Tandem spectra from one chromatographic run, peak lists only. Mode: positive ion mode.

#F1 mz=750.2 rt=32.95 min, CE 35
mass	Abundance
731.4	100.00

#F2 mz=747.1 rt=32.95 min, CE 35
mass	Abundance
443.5	11.98
597.8	100.00
721.0	26.07

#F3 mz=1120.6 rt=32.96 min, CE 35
mass	Abundance
664.9	33.96
843.7	53.32
877.9	87.01
1102.7	65.09
1120.5	100.00

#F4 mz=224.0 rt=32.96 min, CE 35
mass	Abundance
140.0	5.07
178.0	2.55
179.8	4.43
180.9	3.17
183.0	100.00
200.7	2.73
207.1	38.21
208.0	4.89

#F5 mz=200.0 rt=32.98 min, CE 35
mass	Abundance
116.1	2.40
121.1	5.05
128.9	2.59
156.2	9.64
158.9	100.00
171.9	5.99
181.1	2.80

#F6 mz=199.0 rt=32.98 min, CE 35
mass	Abundance
73.9	19.47
79.0	22.11
83.0	21.83
97.0	33.01
97.9	26.51
100.2	15.17
111.0	17.13
114.2	17.44
125.3	16.24
157.9	100.00
163.2	11.65
179.9	10.81
181.1	44.65
190.0	11.66

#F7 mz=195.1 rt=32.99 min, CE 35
mass	Abundance
88.8	5.71
133.0	23.21
138.0	100.00
144.2	4.77
149.1	8.47
151.1	35.06
153.8	29.15
162.9	5.26
177.0	39.75

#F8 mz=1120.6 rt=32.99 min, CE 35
mass	Abundance
858.0	100.00
1120.4	69.34

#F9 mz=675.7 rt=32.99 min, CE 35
mass	Abundance
284.2	100.00
534.2	53.71
572.1	38.84

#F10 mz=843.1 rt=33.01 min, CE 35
mass	Abundance
492.0	15.49
798.6	95.21
812.7	100.00
824.4	25.88
826.0	61.33

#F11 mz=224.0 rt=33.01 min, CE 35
mass	Abundance
127.2	8.25
137.2	3.86
160.1	4.14
182.3	24.46
183.0	100.00
193.1	9.99
200.8	9.71
206.2	11.49
207.3	27.37
208.3	4.55
214.9	5.83

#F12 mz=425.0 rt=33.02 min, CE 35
mass	Abundance
132.9	31.10
161.0	21.77
296.0	25.59
315.8	30.25
336.6	90.19
407.4	100.00
415.6	86.23

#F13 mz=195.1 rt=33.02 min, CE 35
mass	Abundance
89.0	9.19
133.1	18.77
138.1	100.00
151.1	2.44
153.7	9.92
177.1	4.50

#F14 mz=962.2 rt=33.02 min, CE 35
mass	Abundance
917.4	50.78
943.4	100.00

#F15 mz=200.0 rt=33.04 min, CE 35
mass	Abundance
93.1	3.25
94.1	2.53
95.8	3.67
98.0	4.40
118.6	4.79
140.1	6.60
156.1	7.91
159.0	100.00
164.1	4.53

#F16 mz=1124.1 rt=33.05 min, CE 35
mass	Abundance
621.5	18.97
1124.2	100.00

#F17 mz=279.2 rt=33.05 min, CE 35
mass	Abundance
91.0	5.85
149.1	10.02
167.1	13.53
205.0	100.00
223.1	6.65
233.2	16.77
236.2	2.60
243.3	4.91
252.0	9.08

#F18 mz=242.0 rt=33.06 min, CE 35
mass	Abundance
200.9	100.00
201.6	2.78
210.0	24.38
220.6	18.62
223.8	4.70
232.8	12.07

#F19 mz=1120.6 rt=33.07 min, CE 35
mass	Abundance
879.3	100.00
990.1	34.42

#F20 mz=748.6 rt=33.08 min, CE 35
mass	Abundance
636.8	100.00
684.8	54.44
702.6	72.71

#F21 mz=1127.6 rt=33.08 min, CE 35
mass	Abundance
619.4	100.00

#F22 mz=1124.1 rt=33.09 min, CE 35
mass	Abundance
547.8	100.00
990.1	24.26

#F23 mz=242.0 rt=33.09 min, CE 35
mass	Abundance
83.0	5.62
178.9	20.35
185.2	10.89
200.8	100.00
218.8	5.22
222.1	11.23

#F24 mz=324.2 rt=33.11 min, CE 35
mass	Abundance
212.1	2.96
268.2	100.00

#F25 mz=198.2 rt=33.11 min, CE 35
mass	Abundance
70.0	10.72
78.9	9.89
81.0	10.02
82.8	53.47
96.9	100.00
100.0	52.49
107.0	51.07
110.9	23.62
114.2	36.65
121.0	21.55
135.3	23.43
138.0	35.99
156.8	61.72
180.0	42.36

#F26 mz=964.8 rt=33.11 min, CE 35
mass	Abundance
409.6	23.03
627.6	17.59
748.2	100.00

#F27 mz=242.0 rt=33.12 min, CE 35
mass	Abundance
200.9	100.00
210.0	22.05
214.4	15.00
216.6	37.77
219.1	24.57
224.3	25.88

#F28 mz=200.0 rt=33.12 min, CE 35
mass	Abundance
80.9	6.69
81.8	4.90
158.9	100.00
183.4	10.99

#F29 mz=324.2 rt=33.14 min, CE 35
mass	Abundance
212.2	4.82
268.1	100.00

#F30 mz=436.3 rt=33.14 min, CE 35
mass	Abundance
387.5	15.50
391.1	100.00
418.1	7.76

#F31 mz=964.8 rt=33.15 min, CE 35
mass	Abundance
356.3	51.86
922.6	100.00

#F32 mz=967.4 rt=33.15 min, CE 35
mass	Abundance
529.8	17.04
764.5	29.27
945.4	100.00

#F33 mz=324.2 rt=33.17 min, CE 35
mass	Abundance
212.0	3.22
268.2	100.00

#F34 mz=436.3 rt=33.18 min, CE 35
mass	Abundance
159.5	6.50
166.8	2.51
260.7	12.49
295.1	3.27
391.1	100.00
395.0	4.31
418.9	15.47

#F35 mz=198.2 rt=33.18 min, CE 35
mass	Abundance
68.9	40.06
82.8	31.59
97.0	39.84
107.0	17.36
113.9	78.03
123.2	18.08
127.8	70.65
135.2	25.78
139.1	19.87
142.1	29.37
156.3	24.30
157.0	100.00
163.0	33.35
180.0	63.38

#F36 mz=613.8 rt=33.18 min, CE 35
mass	Abundance
353.1	11.01
397.4	8.44
539.2	18.03
566.6	100.00
569.8	9.52
596.3	76.56
600.7	7.50

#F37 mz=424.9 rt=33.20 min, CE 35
mass	Abundance
132.9	13.72
163.0	27.81
217.4	27.47
225.2	36.65
321.9	45.09
335.2	10.31
360.3	13.71
407.2	100.00
416.1	20.58

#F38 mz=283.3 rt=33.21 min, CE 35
mass	Abundance
94.9	7.03
97.0	5.93
133.0	12.24
147.1	5.23
163.2	6.15
165.0	6.56
176.9	22.19
227.2	4.71
239.2	6.82
241.2	5.03
242.0	5.27
247.3	43.80
265.1	100.00
265.9	5.62

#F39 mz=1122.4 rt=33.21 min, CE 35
mass	Abundance
667.2	4.14
766.0	3.13
778.2	27.83
779.0	3.97
791.6	3.24
870.2	3.24
871.1	4.71
878.2	16.99
890.1	37.45
990.1	100.00
1068.7	12.73
1080.6	4.96
1083.4	5.51
1122.1	29.39

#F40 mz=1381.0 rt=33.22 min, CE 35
mass	Abundance
924.5	100.00

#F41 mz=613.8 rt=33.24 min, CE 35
mass	Abundance
198.4	32.62
298.2	11.02
572.3	100.00
593.5	16.25

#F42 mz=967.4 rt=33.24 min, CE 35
mass	Abundance
258.2	21.41
547.6	48.54
805.3	100.00
915.9	97.17

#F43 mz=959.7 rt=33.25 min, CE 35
mass	Abundance
468.8	68.02
481.8	100.00
941.8	48.54

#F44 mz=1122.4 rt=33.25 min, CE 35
mass	Abundance
678.2	4.28
697.3	11.80
767.1	17.52
878.1	27.20
890.2	7.26
891.3	3.15
970.2	12.26
971.6	10.51
990.1	100.00
1122.0	9.38

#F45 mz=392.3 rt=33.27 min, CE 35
mass	Abundance
149.0	37.21
150.0	52.05
167.3	75.00
175.0	14.31
205.1	19.42
251.1	21.98
260.7	17.66
278.7	100.00
280.0	68.90
375.3	31.91

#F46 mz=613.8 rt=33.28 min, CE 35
mass	Abundance
549.6	100.00

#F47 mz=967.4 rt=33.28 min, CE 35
mass	Abundance
689.3	85.99
718.4	42.43
794.0	90.43
868.7	100.00
948.0	55.71
967.1	92.87

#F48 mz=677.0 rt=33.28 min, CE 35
mass	Abundance
419.6	24.30
484.1	9.97
658.8	100.00
676.7	24.60

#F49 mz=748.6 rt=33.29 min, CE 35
mass	Abundance
329.4	42.90
466.1	100.00
706.7	39.38

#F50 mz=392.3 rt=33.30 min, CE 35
mass	Abundance
114.0	8.59
148.9	100.00
167.1	50.83
168.0	9.48
260.8	26.10
262.0	7.98
266.1	16.59
279.0	18.48
280.2	42.65
314.1	8.58
349.1	7.60
350.8	19.76
374.4	9.81
375.1	12.48

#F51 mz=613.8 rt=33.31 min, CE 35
mass	Abundance
554.7	100.00

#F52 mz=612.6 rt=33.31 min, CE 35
mass	Abundance
355.0	19.75
445.4	24.37
567.0	27.83
593.7	26.37
594.8	22.79
612.8	100.00

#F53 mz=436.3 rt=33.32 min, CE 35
mass	Abundance
260.7	29.91
391.6	39.40
392.3	100.00
418.8	54.69
419.8	32.47

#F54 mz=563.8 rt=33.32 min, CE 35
mass	Abundance
233.2	19.43
528.5	48.29
545.9	100.00

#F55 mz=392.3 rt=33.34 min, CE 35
mass	Abundance
112.5	6.44
149.1	100.00
150.2	3.70
167.0	67.04
167.9	22.27
261.6	36.06
279.1	47.09
280.0	56.35
300.9	8.48
330.2	4.96
333.0	8.01
345.9	10.56
374.7	61.23

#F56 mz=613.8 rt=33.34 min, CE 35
mass	Abundance
227.3	18.41
455.2	27.66
585.8	12.05
592.6	100.00

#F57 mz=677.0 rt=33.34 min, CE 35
mass	Abundance
242.7	11.30
492.7	100.00
561.6	8.16
605.2	15.26
656.4	44.02
676.6	78.08

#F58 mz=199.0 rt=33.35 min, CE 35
mass	Abundance
78.9	11.35
80.9	9.03
83.0	31.91
84.9	9.56
97.0	26.00
100.0	25.10
109.8	9.61
120.9	23.13
129.0	13.73
156.0	13.39
158.0	100.00
164.2	13.13
171.1	35.67
180.6	11.19

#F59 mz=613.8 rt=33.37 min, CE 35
mass	Abundance
479.6	100.00
575.8	33.76

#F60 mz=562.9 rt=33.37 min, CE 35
mass	Abundance
276.6	40.77
295.0	88.53
429.4	54.79
545.2	100.00

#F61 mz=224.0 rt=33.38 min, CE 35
mass	Abundance
76.5	3.60
167.6	8.45
179.0	8.91
182.9	100.00
200.9	5.24
203.7	18.48
206.2	3.20
207.0	56.93

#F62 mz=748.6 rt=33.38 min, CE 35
mass	Abundance
730.4	100.00

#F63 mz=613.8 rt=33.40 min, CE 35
mass	Abundance
258.4	45.95
264.5	71.09
366.5	37.13
373.1	77.20
563.8	100.00
567.9	36.16
584.8	67.72
595.3	43.09

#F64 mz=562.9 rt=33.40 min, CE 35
mass	Abundance
291.0	23.11
330.5	13.95
437.2	29.83
522.1	5.97
536.4	6.54
545.5	14.75
550.1	37.33
550.9	8.72
555.8	100.00

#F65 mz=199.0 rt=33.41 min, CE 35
mass	Abundance
78.9	10.38
80.0	8.86
106.9	5.42
111.2	26.00
114.1	8.52
115.1	22.88
119.1	13.43
121.0	10.32
128.2	9.08
138.1	20.91
156.4	8.42
157.9	100.00
163.0	12.51
181.1	18.27

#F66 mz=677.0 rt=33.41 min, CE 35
mass	Abundance
532.4	100.00
658.7	82.62

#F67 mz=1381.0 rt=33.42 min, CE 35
mass	Abundance
994.0	31.84
1143.9	100.00

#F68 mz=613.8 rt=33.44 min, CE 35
mass	Abundance
399.8	28.34
524.8	100.00
532.5	75.88
550.2	29.93
583.9	28.20

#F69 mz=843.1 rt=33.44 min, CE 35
mass	Abundance
675.2	100.00
807.2	90.48

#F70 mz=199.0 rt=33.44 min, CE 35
mass	Abundance
74.1	34.01
78.8	33.42
83.0	38.82
94.9	32.71
107.0	35.18
114.0	36.99
121.3	34.28
128.1	37.30
141.9	42.53
153.0	22.27
158.0	100.00
171.2	33.57
181.0	49.76
181.6	70.41

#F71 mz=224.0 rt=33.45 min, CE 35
mass	Abundance
153.0	3.11
180.0	4.33
181.7	3.98
182.9	100.00
200.3	2.15
205.7	11.72
207.0	40.11

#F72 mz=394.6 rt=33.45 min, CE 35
mass	Abundance
176.9	41.87
195.3	65.62
260.3	21.51
281.8	30.20
310.1	37.38
330.7	50.05
348.9	48.93
351.5	45.24
363.2	100.00
364.2	52.10
376.6	97.80

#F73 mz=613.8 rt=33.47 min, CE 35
mass	Abundance
283.7	73.39
417.3	68.02
455.5	100.00
467.9	35.42

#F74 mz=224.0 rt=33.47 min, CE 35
mass	Abundance
165.0	2.17
182.8	100.00
200.7	8.61
204.2	5.33
206.3	8.46
207.2	49.76
211.0	3.88

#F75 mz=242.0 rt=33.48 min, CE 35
mass	Abundance
109.0	10.64
154.1	18.01
185.3	16.70
200.9	100.00
219.1	13.81
224.1	18.10
225.1	12.46

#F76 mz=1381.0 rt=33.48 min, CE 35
mass	Abundance
557.9	100.00
880.8	81.59

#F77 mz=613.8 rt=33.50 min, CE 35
mass	Abundance
455.4	98.78
553.3	88.77
568.8	92.09
595.2	100.00
595.9	65.62

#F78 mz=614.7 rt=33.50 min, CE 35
mass	Abundance
310.1	21.77
334.9	24.38
371.1	40.41
408.2	25.81
415.0	14.79
477.6	47.75
534.6	67.68
567.7	43.38
579.6	61.43
587.9	32.06
596.6	66.21
597.4	7.98
602.1	100.00

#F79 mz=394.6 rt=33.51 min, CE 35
mass	Abundance
261.7	55.32
278.0	6.91
309.3	20.90
324.5	14.10
349.4	17.81
353.2	100.00
376.2	61.82
376.8	24.10
377.6	28.64

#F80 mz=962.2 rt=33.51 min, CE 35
mass	Abundance
352.1	29.54
479.5	37.65
962.6	100.00

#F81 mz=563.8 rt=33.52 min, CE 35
mass	Abundance
550.7	100.00

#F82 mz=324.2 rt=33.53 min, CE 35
mass	Abundance
212.1	2.52
268.2	100.00

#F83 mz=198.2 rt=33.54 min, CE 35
mass	Abundance
81.2	18.54
83.0	86.72
93.0	41.21
95.0	26.83
96.9	100.00
107.0	37.26
111.0	17.20
113.9	25.20
121.0	64.11
123.9	24.06
138.3	24.37
139.1	25.29
157.0	17.93
180.0	14.65

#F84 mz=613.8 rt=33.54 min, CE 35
mass	Abundance
274.9	36.21
455.1	49.24
554.7	11.84
595.7	100.00

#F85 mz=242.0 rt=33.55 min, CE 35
mass	Abundance
196.1	4.53
200.9	100.00
210.9	2.46
212.2	4.57
224.3	13.51
241.9	2.24

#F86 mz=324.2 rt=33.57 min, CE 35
mass	Abundance
268.2	100.00

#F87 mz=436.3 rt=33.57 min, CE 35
mass	Abundance
376.2	7.86
391.1	100.00
400.4	6.63
417.6	4.42

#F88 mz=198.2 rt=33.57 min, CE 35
mass	Abundance
79.0	20.23
81.0	54.20
83.0	100.00
86.0	20.58
92.8	25.68
95.1	23.23
96.9	53.08
99.9	20.34
107.0	42.82
109.2	21.29
114.2	20.91
125.2	30.86
157.0	25.07
180.1	30.44

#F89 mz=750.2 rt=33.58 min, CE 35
mass	Abundance
718.2	100.00

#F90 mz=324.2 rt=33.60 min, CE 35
mass	Abundance
211.9	2.83
268.2	100.00

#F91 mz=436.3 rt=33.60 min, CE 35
mass	Abundance
148.8	2.16
278.8	4.78
296.4	3.10
355.2	2.90
390.4	10.49
391.2	100.00
417.7	2.56

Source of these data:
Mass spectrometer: LTQ-FT (Thermo Fisher Scientific)
Sample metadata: blank injection
Title: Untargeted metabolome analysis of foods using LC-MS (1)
